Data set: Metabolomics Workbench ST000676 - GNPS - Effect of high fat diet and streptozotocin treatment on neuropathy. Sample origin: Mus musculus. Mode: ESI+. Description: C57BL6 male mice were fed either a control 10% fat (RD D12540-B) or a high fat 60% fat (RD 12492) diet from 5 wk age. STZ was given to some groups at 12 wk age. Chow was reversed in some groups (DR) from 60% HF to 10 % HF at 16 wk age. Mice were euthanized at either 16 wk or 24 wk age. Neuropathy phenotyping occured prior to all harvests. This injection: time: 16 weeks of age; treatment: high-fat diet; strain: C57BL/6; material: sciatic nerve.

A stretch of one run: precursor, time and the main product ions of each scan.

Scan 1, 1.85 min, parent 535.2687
{{59.062, 11}, {119.086, 2}, {120.089, 1}, {229.000, 1}, {263.132, 1}, {398.202, 1}, {435.162, 1}, {435.178, 1}, {475.213, 1}, {476.223, 1}, {518.258, 13}, {535.268, 100}}

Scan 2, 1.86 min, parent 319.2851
{{55.056, 4}, {59.063, 30}, {71.088, 4}, {71.951, 4}, {89.059, 9}, {91.052, 14}, {151.095, 100}, {214.953, 39}, {214.968, 7}, {270.214, 24}, {284.270, 33}, {289.177, 8}, {302.238, 17}}

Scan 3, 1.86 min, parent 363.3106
{{59.064, 7}, {83.082, 4}, {89.061, 13}, {105.066, 4}, {133.085, 18}, {153.070, 7}, {177.113, 8}, {195.122, 68}, {233.034, 6}, {251.046, 100}, {281.178, 23}, {296.232, 17}, {303.213, 25}, {304.226, 4}, {310.239, 6}, {319.296, 7}, {328.188, 9}, {328.247, 4}, {328.270, 4}, {328.290, 4}, {346.246, 16}, {346.271, 7}}

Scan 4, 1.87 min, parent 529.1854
{{470.303, 3}, {473.128, 71}, {488.202, 5}, {529.185, 100}}

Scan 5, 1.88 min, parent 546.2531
{{104.109, 6}, {105.112, 3}, {161.962, 3}, {179.984, 3}, {340.289, 3}, {341.292, 5}, {457.206, 14}, {463.213, 3}, {466.414, 3}, {486.266, 20}, {487.271, 78}, {503.223, 14}, {518.262, 8}, {544.515, 3}, {544.594, 3}, {546.259, 100}}

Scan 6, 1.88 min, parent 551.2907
{{59.062, 9}, {60.064, 2}, {119.086, 1}, {120.089, 1}, {125.004, 2}, {137.068, 2}, {184.073, 20}, {185.074, 6}, {228.998, 1}, {309.123, 1}, {435.155, 4}, {436.155, 1}, {436.176, 5}, {437.172, 1}, {492.226, 4}, {492.252, 3}, {507.197, 2}, {534.272, 2}, {534.289, 1}, {551.294, 100}}

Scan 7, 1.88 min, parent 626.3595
{{122.059, 2}, {188.090, 2}, {220.037, 3}, {276.053, 2}, {279.156, 2}, {463.209, 7}, {464.309, 2}, {485.271, 9}, {524.309, 2}, {542.321, 61}, {544.340, 22}, {554.312, 2}, {565.193, 3}, {566.318, 4}, {572.336, 7}, {590.328, 5}, {590.353, 9}, {608.341, 10}, {608.379, 2}, {626.365, 100}}

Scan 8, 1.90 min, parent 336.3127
{{89.061, 22}, {133.086, 9}, {151.097, 100}, {301.291, 6}, {319.282, 86}, {336.315, 77}}

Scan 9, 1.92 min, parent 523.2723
{{59.063, 17}, {86.098, 3}, {104.107, 20}, {105.110, 5}, {125.001, 4}, {184.073, 100}, {185.076, 27}, {340.291, 6}, {446.275, 3}, {505.345, 54}, {523.266, 72}}

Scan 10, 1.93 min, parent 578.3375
{{88.113, 19}, {282.280, 11}, {300.291, 10}, {435.155, 2}, {435.176, 4}, {457.201, 45}, {475.216, 2}, {491.237, 2}, {517.165, 2}, {517.222, 2}, {518.250, 50}, {519.251, 2}, {533.286, 2}, {578.332, 100}}

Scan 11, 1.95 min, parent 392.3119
{{114.093, 2}, {149.022, 34}, {150.026, 12}, {167.035, 2}, {168.039, 2}, {192.136, 1}, {205.086, 3}, {207.160, 1}, {221.172, 2}, {250.180, 3}, {262.175, 18}, {271.943, 3}, {276.194, 5}, {279.159, 7}, {280.155, 1}, {286.894, 1}, {374.290, 2}, {374.310, 4}, {375.252, 2}, {375.315, 2}, {392.310, 100}}

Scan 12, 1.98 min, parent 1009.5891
{{441.242, 1}, {459.245, 3}, {473.269, 1}, {480.295, 1}, {502.288, 28}, {519.310, 1}, {530.282, 19}, {530.322, 8}, {532.331, 5}, {533.352, 1}, {655.189, 1}, {657.162, 2}, {1009.588, 100}}

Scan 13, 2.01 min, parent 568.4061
{{184.073, 10}, {492.345, 6}, {510.355, 100}, {568.408, 16}}

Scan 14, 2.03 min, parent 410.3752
{{59.063, 20}, {88.115, 1}, {132.117, 2}, {132.136, 3}, {132.141, 2}, {262.988, 3}, {393.217, 1}, {393.292, 4}, {393.311, 3}, {393.389, 2}, {410.373, 100}}

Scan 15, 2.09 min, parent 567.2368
{{59.063, 11}, {301.139, 1}, {446.213, 1}, {526.217, 2}, {526.249, 4}, {532.338, 2}, {567.238, 100}}

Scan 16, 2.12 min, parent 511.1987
{{86.098, 4}, {104.108, 22}, {105.111, 5}, {125.000, 5}, {184.074, 100}, {185.076, 26}, {328.294, 5}, {455.133, 19}, {492.343, 4}, {493.347, 52}, {511.200, 63}}

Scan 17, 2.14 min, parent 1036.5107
{{119.086, 3}, {397.199, 8}, {411.180, 3}, {506.361, 7}, {531.273, 100}, {548.299, 45}, {1036.507, 45}}

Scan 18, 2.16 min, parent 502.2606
{{88.114, 2}, {136.931, 1}, {161.964, 2}, {176.956, 1}, {339.291, 2}, {359.207, 1}, {441.205, 31}, {443.251, 1}, {459.237, 4}, {485.358, 2}, {502.263, 100}}

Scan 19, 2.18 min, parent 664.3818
{{265.108, 4}, {295.120, 5}, {517.225, 8}, {527.290, 5}, {535.231, 14}, {549.496, 3}, {573.286, 5}, {591.296, 5}, {647.356, 100}, {664.385, 98}}

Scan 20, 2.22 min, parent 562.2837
{{441.207, 75}, {502.255, 100}, {503.252, 14}, {531.275, 3}}

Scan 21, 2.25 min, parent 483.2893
{{133.085, 6}, {136.929, 3}, {177.108, 7}, {192.953, 6}, {216.902, 4}, {283.172, 15}, {284.186, 9}, {292.292, 8}, {292.312, 3}, {310.312, 16}, {341.295, 5}, {342.303, 10}, {342.320, 7}, {401.266, 17}, {424.272, 5}, {428.222, 5}, {441.207, 27}, {459.217, 27}, {459.237, 4}, {464.316, 11}, {466.386, 28}, {483.290, 100}}

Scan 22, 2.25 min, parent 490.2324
{{147.018, 11}, {148.024, 4}, {175.009, 3}, {311.167, 3}, {312.196, 3}, {321.030, 37}, {322.021, 4}, {322.037, 20}, {327.284, 5}, {360.266, 9}, {370.208, 5}, {377.094, 54}, {378.097, 100}, {430.265, 16}, {433.162, 17}, {434.155, 49}, {446.281, 6}, {447.300, 4}, {455.320, 11}, {455.345, 15}, {473.230, 6}, {473.284, 4}}

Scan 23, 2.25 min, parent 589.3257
{{59.063, 26}, {531.278, 2}, {587.450, 3}, {589.326, 100}}

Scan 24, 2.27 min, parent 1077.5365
{{487.306, 5}, {532.333, 5}, {546.355, 73}, {547.273, 21}, {547.352, 65}, {589.330, 100}, {590.329, 4}, {591.342, 5}, {954.494, 5}, {956.418, 3}, {981.562, 3}, {988.547, 4}, {1016.447, 3}, {1017.343, 4}, {1017.491, 3}, {1059.522, 10}, {1059.709, 4}, {1077.545, 19}}

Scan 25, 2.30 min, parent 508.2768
{{104.108, 4}, {125.003, 1}, {167.979, 4}, {184.072, 3}, {367.286, 11}, {379.099, 1}, {447.224, 33}, {465.242, 1}, {491.221, 2}, {506.668, 1}, {506.763, 1}, {508.277, 100}}

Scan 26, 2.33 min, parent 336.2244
{{151.097, 3}, {295.195, 100}, {313.201, 5}, {336.220, 20}}

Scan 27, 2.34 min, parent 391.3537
{{59.063, 5}, {149.023, 100}, {167.033, 15}, {261.151, 3}, {279.159, 10}, {391.348, 14}}

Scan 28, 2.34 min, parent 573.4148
{{217.049, 1}, {256.963, 1}, {261.046, 3}, {295.205, 1}, {301.156, 1}, {317.102, 1}, {317.182, 1}, {317.195, 1}, {411.164, 1}, {411.188, 1}, {453.148, 2}, {453.182, 25}, {454.186, 1}, {469.143, 1}, {471.200, 1}, {513.126, 5}, {513.197, 3}, {513.223, 3}, {513.273, 2}, {528.376, 2}, {532.174, 1}, {573.415, 100}}

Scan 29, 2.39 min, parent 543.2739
{{59.063, 13}, {89.061, 3}, {129.101, 2}, {134.092, 3}, {177.116, 3}, {179.113, 1}, {327.200, 2}, {328.208, 6}, {329.197, 5}, {329.230, 3}, {330.206, 8}, {395.179, 2}, {417.183, 2}, {482.218, 1}, {483.188, 1}, {485.196, 2}, {485.240, 2}, {499.179, 3}, {499.202, 5}, {525.871, 2}, {526.446, 2}, {543.274, 100}}

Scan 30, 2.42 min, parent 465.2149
{{119.086, 4}, {197.071, 3}, {220.124, 40}, {221.130, 5}, {223.150, 15}, {225.069, 5}, {235.149, 81}, {237.164, 20}, {251.142, 5}, {281.108, 8}, {292.308, 13}, {293.303, 39}, {299.120, 7}, {301.139, 9}, {310.310, 10}, {311.314, 35}, {313.136, 9}, {331.146, 100}, {361.196, 3}, {391.275, 12}, {405.226, 5}, {447.309, 38}}

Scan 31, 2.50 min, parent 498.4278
{{89.061, 4}, {90.066, 1}, {133.086, 4}, {134.090, 3}, {135.089, 1}, {177.110, 3}, {178.113, 2}, {179.116, 2}, {239.143, 1}, {240.151, 1}, {283.174, 10}, {284.180, 19}, {285.181, 19}, {372.969, 3}, {463.371, 1}, {480.390, 1}, {481.397, 15}, {498.424, 100}}

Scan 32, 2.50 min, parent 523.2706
{{59.063, 10}, {88.111, 1}, {89.116, 1}, {104.110, 1}, {105.111, 1}, {184.074, 4}, {184.089, 2}, {185.074, 2}, {235.146, 2}, {235.157, 1}, {331.141, 1}, {403.209, 19}, {403.233, 1}, {436.395, 4}, {463.230, 1}, {463.241, 3}, {479.223, 1}, {505.349, 3}, {506.364, 2}, {521.594, 1}, {523.273, 100}}

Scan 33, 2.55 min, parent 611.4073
{{59.066, 24}, {184.073, 5}, {333.232, 4}, {356.091, 4}, {431.132, 17}, {506.357, 7}, {507.201, 18}, {524.344, 5}, {524.374, 100}, {526.282, 49}, {553.241, 5}}

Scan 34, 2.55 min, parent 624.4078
{{59.063, 12}, {104.108, 1}, {221.089, 1}, {504.294, 1}, {504.320, 1}, {520.272, 7}, {526.278, 5}, {562.294, 3}, {562.331, 5}, {564.333, 5}, {580.334, 3}, {624.413, 100}}

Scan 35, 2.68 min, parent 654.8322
{{337.024, 6}, {393.087, 6}, {469.118, 4}, {525.181, 18}, {581.243, 63}, {582.246, 23}, {637.304, 100}, {638.310, 50}}

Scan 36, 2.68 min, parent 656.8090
{{525.177, 5}, {526.187, 4}, {527.187, 9}, {581.242, 19}, {582.246, 8}, {583.247, 37}, {637.306, 64}, {638.308, 5}, {639.311, 100}, {640.311, 10}, {654.333, 11}, {656.808, 25}}

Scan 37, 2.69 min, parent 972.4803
{{581.240, 13}, {637.303, 100}, {638.307, 9}, {654.329, 38}, {972.478, 35}}

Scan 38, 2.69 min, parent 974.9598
{{581.241, 11}, {637.303, 100}, {638.306, 11}, {639.305, 5}, {654.327, 24}, {655.336, 4}, {659.283, 68}, {660.295, 4}, {974.958, 95}}

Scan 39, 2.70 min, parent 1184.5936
{{397.199, 5}, {531.273, 100}, {548.298, 13}, {637.305, 11}, {654.332, 5}, {1184.598, 69}}

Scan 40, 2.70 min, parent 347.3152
{{59.065, 13}, {98.985, 36}, {133.060, 15}, {139.003, 4}, {151.097, 100}, {294.932, 11}, {330.013, 15}}

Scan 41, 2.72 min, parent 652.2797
{{635.291, 100}, {635.394, 3}, {637.277, 3}}

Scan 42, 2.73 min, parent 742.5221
{{269.220, 4}, {287.240, 4}, {341.300, 5}, {341.319, 3}, {421.274, 3}, {627.534, 100}, {659.300, 5}, {660.291, 82}, {725.505, 17}, {725.534, 7}}

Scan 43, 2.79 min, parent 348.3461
{{57.072, 4}, {95.086, 5}, {98.984, 8}, {109.101, 3}, {113.061, 9}, {123.117, 4}, {174.990, 4}, {176.988, 5}, {239.237, 23}, {252.992, 4}, {257.245, 6}, {313.181, 3}, {313.273, 100}, {330.998, 15}, {331.245, 3}, {331.284, 69}, {348.341, 53}}

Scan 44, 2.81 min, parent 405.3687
{{59.063, 32}, {102.132, 2}, {103.089, 3}, {222.895, 3}, {284.980, 3}, {298.081, 2}, {301.137, 4}, {301.154, 2}, {323.250, 2}, {326.875, 3}, {338.976, 2}, {344.925, 2}, {344.955, 2}, {345.030, 2}, {345.199, 2}, {370.234, 3}, {370.248, 3}, {370.302, 4}, {370.315, 2}, {387.319, 8}, {388.336, 2}, {405.368, 100}}

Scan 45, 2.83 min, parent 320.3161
{{89.061, 31}, {107.070, 100}, {200.056, 6}, {303.285, 85}, {320.320, 45}}

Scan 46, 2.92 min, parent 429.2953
{{59.064, 1}, {59.068, 1}, {85.031, 7}, {86.034, 1}, {88.111, 1}, {151.033, 1}, {309.170, 2}, {309.216, 4}, {370.306, 8}, {380.318, 1}, {383.334, 5}, {384.320, 1}, {429.301, 100}}

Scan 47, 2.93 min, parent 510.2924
{{104.107, 8}, {125.001, 1}, {167.979, 5}, {184.072, 10}, {283.172, 3}, {449.241, 31}, {467.250, 3}, {492.348, 3}, {492.389, 1}, {493.409, 2}, {508.766, 1}, {510.292, 100}}

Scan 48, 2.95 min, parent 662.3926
{{88.112, 6}, {132.110, 4}, {132.141, 4}, {184.070, 2}, {302.139, 5}, {319.950, 6}, {344.309, 3}, {461.236, 8}, {504.281, 3}, {541.188, 10}, {547.450, 3}, {547.471, 5}, {552.253, 4}, {552.270, 2}, {559.214, 6}, {561.369, 2}, {577.349, 2}, {601.213, 24}, {602.178, 3}, {602.246, 44}, {644.202, 2}, {662.393, 100}}

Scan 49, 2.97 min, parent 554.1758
{{207.031, 6}, {223.062, 21}, {266.998, 15}, {281.052, 16}, {355.070, 57}, {371.099, 100}, {419.188, 3}, {420.184, 10}, {519.131, 4}, {537.148, 12}, {537.444, 13}, {554.172, 27}}

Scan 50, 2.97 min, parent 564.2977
{{161.961, 3}, {443.222, 54}, {461.234, 6}, {504.273, 100}, {564.296, 62}}

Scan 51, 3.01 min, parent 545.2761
{{183.042, 11}, {229.002, 25}, {379.106, 9}, {435.169, 100}, {545.279, 47}}

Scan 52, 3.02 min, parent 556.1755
{{159.079, 15}, {207.035, 6}, {223.063, 18}, {224.065, 6}, {225.059, 10}, {231.080, 4}, {267.000, 10}, {268.997, 12}, {281.051, 7}, {283.047, 8}, {355.068, 18}, {356.074, 14}, {357.069, 50}, {371.099, 28}, {371.228, 10}, {372.101, 19}, {373.099, 89}, {483.194, 10}, {521.141, 8}, {539.156, 17}, {539.256, 100}, {556.176, 51}}

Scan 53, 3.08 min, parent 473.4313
{{59.063, 50}, {88.112, 64}, {301.142, 4}, {413.267, 8}, {471.764, 2}, {473.428, 100}}

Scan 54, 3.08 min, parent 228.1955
{{55.058, 10}, {67.056, 13}, {69.072, 9}, {77.038, 4}, {81.070, 14}, {83.086, 15}, {95.086, 38}, {97.104, 8}, {107.082, 5}, {109.066, 4}, {109.102, 14}, {127.093, 5}, {147.122, 5}, {149.062, 12}, {149.128, 7}, {155.102, 6}, {169.964, 6}, {175.147, 50}, {193.159, 36}, {211.102, 5}, {211.170, 50}, {228.198, 100}}

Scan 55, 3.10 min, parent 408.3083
{{81.018, 8}, {94.026, 3}, {108.042, 3}, {133.087, 2}, {149.022, 25}, {164.101, 4}, {167.033, 3}, {178.118, 6}, {192.138, 3}, {195.123, 4}, {206.150, 8}, {220.171, 6}, {221.174, 55}, {248.157, 6}, {249.167, 2}, {250.177, 72}, {266.171, 23}, {362.298, 11}, {391.282, 34}, {391.333, 3}, {406.292, 15}, {408.306, 100}}

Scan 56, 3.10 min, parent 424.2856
{{88.112, 3}, {96.997, 3}, {133.087, 5}, {237.148, 18}, {239.151, 12}, {266.153, 8}, {308.293, 8}, {309.205, 7}, {323.226, 100}, {353.366, 3}, {364.250, 3}, {383.245, 13}, {389.334, 8}, {406.347, 6}, {406.432, 3}, {407.341, 7}, {407.378, 5}, {422.260, 7}}

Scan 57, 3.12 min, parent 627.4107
{{59.064, 5}, {184.070, 3}, {219.172, 100}, {301.144, 15}, {349.284, 7}, {505.169, 5}, {523.250, 5}, {567.201, 6}, {569.241, 5}, {610.401, 6}, {610.496, 3}}

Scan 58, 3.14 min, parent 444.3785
{{59.063, 32}, {185.118, 2}, {309.208, 3}, {310.212, 11}, {323.227, 6}, {324.228, 17}, {363.321, 1}, {384.250, 6}, {384.280, 1}, {427.334, 1}, {427.373, 3}, {444.378, 100}}

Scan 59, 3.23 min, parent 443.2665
{{309.208, 44}, {323.225, 100}, {341.237, 4}, {383.247, 32}, {443.261, 95}}

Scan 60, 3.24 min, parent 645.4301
{{301.070, 4}, {301.140, 100}, {367.276, 7}, {367.291, 4}, {645.424, 25}}
